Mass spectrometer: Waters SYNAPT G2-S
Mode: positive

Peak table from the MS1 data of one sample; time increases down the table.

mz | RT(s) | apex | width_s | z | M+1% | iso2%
182.934 | 840 | 3.4e2 | 39 | - | - | -
169.915 | 840 | 2.8e2 | 60 | - | - | -
260.887 | 840 | 2.8e2 | 39 | - | - | -
157.961 | 840 | 2.6e2 | 39 | - | - | -
337.858 | 840 | 2.3e2 | 51 | - | - | -
114.937 | 840 | 2.1e2 | 20 | - | - | -
276.884 | 845 | 9.0e2 | 44 | - | - | -
367.829 | 845 | 8.5e2 | 52 | - | - | -
348.888 | 845 | 5.9e2 | 39 | - | - | -
301.077 | 845 | 4.9e2 | 52 | - | - | -
193.951 | 845 | 4.7e2 | 39 | - | - | -
128.972 | 845 | 3.6e2 | 43 | - | - | -
285.879 | 845 | 3.1e2 | 36 | - | - | -
179.938 | 845 | 3.1e2 | 40 | - | - | -
242.883 | 845 | 2.8e2 | 44 | - | - | -
211.927 | 845 | 2.6e2 | 67 | - | - | -
155.962 | 845 | 2.2e2 | 28 | - | - | -
373.810 | 845 | 2.0e2 | 28 | - | - | -
213.923 | 848 | 9.7e2 | 47 | - | - | -
210.933 | 848 | 5.2e2 | 44 | - | - | -
273.891 | 848 | 4.5e2 | 44 | - | - | -
396.794 | 848 | 4.2e2 | 36 | - | - | -
375.852 | 848 | 4.0e2 | 47 | - | - | -
311.935 | 848 | 2.4e2 | 31 | - | - | -
451.789 | 848 | 2.2e2 | 47 | - | - | -
301.846 | 848 | 2.2e2 | 40 | - | - | -
379.787 | 848 | 2.1e2 | 44 | - | - | -
297.835 | 853 | 3.3e2 | 47 | - | - | -
242.895 | 853 | 2.5e2 | 31 | - | - | -
396.785 | 853 | 2.2e2 | 32 | - | - | -
267.871 | 853 | 1.6e2 | 32 | - | - | -
205.417 | 853 | 1.2e2 | 31 | - | - | -
234.863 | 856 | 6.2e2 | 28 | - | - | -
149.928 | 856 | 3.5e2 | 63 | - | - | -
197.901 | 856 | 3.4e2 | 43 | - | - | -
227.938 | 856 | 2.5e2 | 44 | - | - | -
174.879 | 856 | 2.3e2 | 47 | - | - | -
207.944 | 856 | 2.2e2 | 39 | - | - | -
280.096 | 856 | 1.7e2 | 23 | - | - | -
101.987 | 856 | 1.6e2 | 24 | - | - | -
130.978 | 860 | 3.8e2 | 51 | - | - | -
303.886 | 860 | 3.3e2 | 32 | - | - | -
114.958 | 860 | 2.5e2 | 36 | - | - | -
115.967 | 864 | 1.0e3 | 23 | - | - | -
310.937 | 864 | 4.6e2 | 59 | - | - | -
173.986 | 864 | 3.1e2 | 31 | - | - | -
295.832 | 868 | 1.8e2 | 28 | - | - | -
318.855 | 868 | 1.6e2 | 24 | - | - | -
239.877 | 872 | 1.4e2 | 23 | - | - | -
394.857 | 876 | 1.8e2 | 36 | - | - | -
331.885 | 876 | 1.4e2 | 36 | - | - | -
185.883 | 880 | 2.6e2 | 31 | - | - | -
173.961 | 880 | 1.9e2 | 31 | - | - | -
